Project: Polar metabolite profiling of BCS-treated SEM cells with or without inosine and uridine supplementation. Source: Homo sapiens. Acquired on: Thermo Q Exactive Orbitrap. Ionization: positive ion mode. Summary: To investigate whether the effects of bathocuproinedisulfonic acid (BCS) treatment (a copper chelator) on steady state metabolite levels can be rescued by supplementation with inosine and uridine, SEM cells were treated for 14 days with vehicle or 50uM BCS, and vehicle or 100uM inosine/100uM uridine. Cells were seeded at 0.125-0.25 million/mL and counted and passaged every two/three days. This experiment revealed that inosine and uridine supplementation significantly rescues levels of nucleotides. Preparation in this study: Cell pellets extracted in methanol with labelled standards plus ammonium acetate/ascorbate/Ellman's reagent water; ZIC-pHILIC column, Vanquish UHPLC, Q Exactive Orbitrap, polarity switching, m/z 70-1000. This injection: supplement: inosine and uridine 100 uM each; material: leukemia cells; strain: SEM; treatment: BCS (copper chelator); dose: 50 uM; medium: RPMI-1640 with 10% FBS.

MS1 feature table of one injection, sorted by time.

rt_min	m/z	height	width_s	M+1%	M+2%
8.11	136.022	2.7e5	216	-	-
8.11	387.052	2.7e5	9	-	-
8.11	80.049	2.3e5	11	-	-
8.11	409.089	2.2e5	24	-	-
8.11	75.031	2.0e5	15	-	-
8.11	101.115	1.7e5	26	-	-
8.11	294.044	1.5e5	7	-	-
8.11	269.027	1.4e5	8	-	-
8.11	562.103	1.3e5	18	-	-
8.13	773.075	8.4e5	10	23	40
8.13	167.048	8.1e5	16	-	-
8.13	365.071	6.7e5	13	-	-
8.13	501.066	5.7e5	11	27	-
8.13	130.058	5.3e5	14	-	-
8.13	127.021	4.5e5	14	-	-
8.13	147.086	4.3e5	14	-	-
8.13	147.066	3.5e5	23	-	-
8.13	264.071	3.2e5	13	-	-
8.13	301.053	2.8e5	14	-	-
8.13	736.099	2.1e5	16	-	-
8.13	127.019	2.0e5	15	-	-
8.13	485.074	1.9e5	21	-	-
8.13	253.032	1.8e5	11	-	-
8.13	292.102	1.8e5	15	-	-
8.15	220.081	7.3e5	18	-	-
8.15	523.048	5.7e5	13	-	-
8.15	398.032	5.4e5	15	-	-
8.15	92.016	4.2e5	10	-	-
8.15	132.056	3.9e5	20	-	-
8.15	611.084	2.9e5	15	-	-
8.15	301.113	2.2e5	14	-	-
8.15	72.044	2.0e5	18	-	-
8.15	758.080	1.9e5	21	-	-
8.15	733.554	1.1e5	6	-	-
8.17	130.056	8.8e5	21	-	-
8.17	147.084	8.6e5	18	-	-
8.17	193.053	7.2e5	23	-	-
8.17	108.011	5.3e5	5	-	-
8.17	322.076	4.6e5	25	-	-
8.17	351.055	3.8e5	23	-	-
8.17	143.049	3.3e5	10	-	-
8.17	540.045	3.2e5	17	-	-
8.17	395.081	3.1e5	15	-	-
8.17	305.049	2.6e5	21	-	-
8.17	159.113	2.3e5	23	-	-
8.17	389.011	2.3e5	17	-	-
8.17	214.995	2.0e5	15	-	-
8.17	126.059	1.9e5	14	-	-
8.17	552.100	1.8e5	11	-	-
8.17	480.115	1.7e5	28	-	-
8.17	861.113	1.6e5	8	-	-
8.17	247.092	1.5e5	16	-	-
8.17	382.097	1.0e5	9	-	-
8.19	393.082	3.2e5	14	-	-
8.19	248.076	3.1e5	22	-	-
8.19	192.108	1.9e5	8	-	-
8.19	291.081	1.8e5	18	-	-
8.19	274.103	1.7e5	23	-	-
8.19	73.028	1.2e5	14	-	-
8.19	271.043	1.2e5	9	-	-
8.19	306.081	1.2e5	19	-	-
8.19	95.060	1.0e5	9	-	-
8.21	473.119	4.2e5	10	-	-
8.21	337.073	2.7e5	18	-	-
8.21	294.101	2.7e5	18	-	-
8.21	391.047	1.6e5	10	-	-
8.21	295.113	1.6e5	17	-	-
8.21	132.068	1.4e5	7	-	-
8.21	127.050	1.4e5	36	-	-
8.21	277.102	1.3e5	16	-	-
8.21	350.071	1.3e5	16	-	-
8.23	486.071	7.4e5	24	-	-
8.23	360.149	4.2e5	21	-	-
8.23	361.182	4.0e5	20	-	-
8.23	253.091	3.7e5	21	-	-
8.23	323.060	3.5e5	24	-	-
8.23	333.569	3.4e5	9	-	-
8.23	274.091	2.6e5	19	-	-
8.23	177.031	2.3e5	11	-	-
8.23	380.118	1.7e5	13	-	-
8.23	304.113	1.4e5	10	-	-
8.23	138.055	1.3e5	15	-	-
8.23	173.092	1.3e5	11	-	-
8.25	666.131	6.5e5	18	23	-
8.25	146.045	6.1e5	22	-	-
8.25	218.066	3.2e5	19	-	-
8.25	321.079	2.5e5	23	-	-
8.25	217.082	2.3e5	17	-	-
8.25	376.067	1.8e5	22	-	-
8.25	256.175	1.5e5	32	-	-
8.25	415.028	1.5e5	21	-	-
8.25	178.071	1.4e5	10	-	-
8.25	275.075	1.4e5	16	-	-
8.25	553.063	1.3e5	11	-	-
8.25	774.632	1.2e5	5	-	-
8.27	147.029	8.1e5	10	-	-
8.27	365.105	6.7e5	22	-	-
8.27	293.084	5.8e5	19	-	-
8.27	173.056	5.3e5	19	-	-
8.27	214.032	3.7e5	16	-	-
8.27	418.960	2.8e5	18	-	-
8.27	235.634	2.5e5	7	-	-
8.27	310.039	2.5e5	18	-	-
8.27	154.050	2.4e5	23	-	-
8.27	164.055	2.3e5	16	-	-
8.27	259.092	1.9e5	14	-	-
8.27	400.144	1.3e5	14	-	-
8.27	203.055	1.3e5	15	-	-
8.27	139.019	1.2e5	8	-	-
8.29	324.092	7.1e5	11	-	-
8.29	166.071	7.0e5	19	-	-
8.29	206.066	6.4e5	11	-	-
8.29	165.087	6.2e5	11	-	-
8.29	363.062	3.6e5	22	-	-
8.29	399.032	3.5e5	15	-	-
8.29	312.092	3.3e5	17	-	-
8.29	289.054	3.2e5	23	-	-
8.29	258.080	2.9e5	13	-	-
8.29	176.055	2.8e5	19	-	-
8.29	272.043	2.3e5	16	-	-
8.29	236.076	1.9e5	15	-	-
8.29	182.081	1.8e5	16	-	-
8.29	400.015	1.8e5	21	-	-
8.29	703.572	1.7e5	13	-	-
8.29	134.045	1.7e5	11	-	-
8.29	364.055	1.6e5	9	-	-
8.29	412.089	1.3e5	9	-	-
8.29	398.128	1.3e5	7	-	-
8.29	189.051	1.2e5	8	-	-
8.29	507.064	1.1e5	8	-	-
8.30	159.029	7.5e5	18	-	-
8.30	113.023	7.4e5	21	-	-
8.30	215.066	7.1e5	19	-	-
8.30	111.008	6.8e5	17	-	-
8.30	130.089	5.8e5	6	-	-
8.30	172.060	4.6e5	21	-	-
8.30	416.059	3.8e5	18	-	-
8.30	375.052	3.2e5	22	-	-
8.30	115.039	3.0e5	22	-	-
8.30	240.047	2.3e5	14	-	-
8.30	255.058	1.6e5	9	-	-
8.30	140.034	1.6e5	19	-	-
8.30	304.065	1.6e5	11	-	-
8.30	303.118	1.5e5	11	-	-
8.30	317.047	1.4e5	19	-	-
8.30	100.039	1.3e5	8	-	-
8.30	322.096	1.2e5	6	-	-
8.32	347.058	5.0e5	17	-	-
8.32	97.028	3.2e5	18	-	-
8.32	320.060	2.6e5	15	-	-
8.32	144.029	2.2e5	16	-	-
8.32	414.123	1.6e5	15	-	-
8.32	144.065	1.6e5	11	-	-
8.32	316.063	1.5e5	14	-	-
8.32	450.104	1.5e5	11	-	-
8.32	403.084	1.3e5	8	-	-
8.32	288.128	1.2e5	10	-	-
8.34	743.089	6.2e5	15	-	-
8.34	567.056	3.6e5	17	-	-
8.34	145.097	3.5e5	11	-	-
8.34	335.091	3.3e5	25	-	-
8.34	430.064	3.2e5	18	-	-
8.34	633.067	2.7e5	23	-	-
8.34	566.060	1.8e5	14	-	-
8.34	188.092	1.4e5	6	-	-
8.34	303.068	1.3e5	14	-	-
8.34	160.060	1.3e5	9	-	-
8.36	239.066	8.5e5	11	-	-
8.36	321.092	8.3e5	16	-	-
8.36	245.076	5.1e5	14	-	-
8.36	340.086	4.4e5	23	-	-
8.36	435.019	4.3e5	16	-	-
8.36	179.043	3.7e5	28	-	-
8.36	197.056	3.2e5	19	-	-
8.36	461.016	2.7e5	15	-	-
8.36	433.108	2.4e5	18	-	-
8.36	329.048	2.4e5	14	-	-
8.36	284.028	1.8e5	13	-	-
8.36	249.060	1.7e5	18	-	-
8.36	358.097	1.7e5	7	-	-
8.36	188.055	1.4e5	10	-	-
8.36	365.081	1.4e5	10	-	-
8.36	170.096	1.2e5	8	-	-
8.38	268.102	5.1e5	22	-	-
8.38	742.091	3.8e5	9	-	-
8.38	398.016	3.4e5	23	-	-
8.38	395.027	2.0e5	14	-	-
8.38	381.113	1.7e5	14	-	-
8.38	364.123	1.6e5	13	-	-
8.38	233.046	1.5e5	9	-	-
8.40	342.102	8.0e5	22	-	-
8.40	87.044	6.2e5	16	-	-
8.40	134.058	3.2e5	15	-	-
8.40	303.081	2.5e5	16	-	-
8.40	227.102	2.4e5	11	-	-
8.40	492.114	2.0e5	13	-	-
8.40	744.092	2.0e5	11	-	-
8.40	426.104	1.9e5	9	-	-
8.40	131.162	1.6e5	11	-	-
8.40	267.097	1.2e5	8	-	-
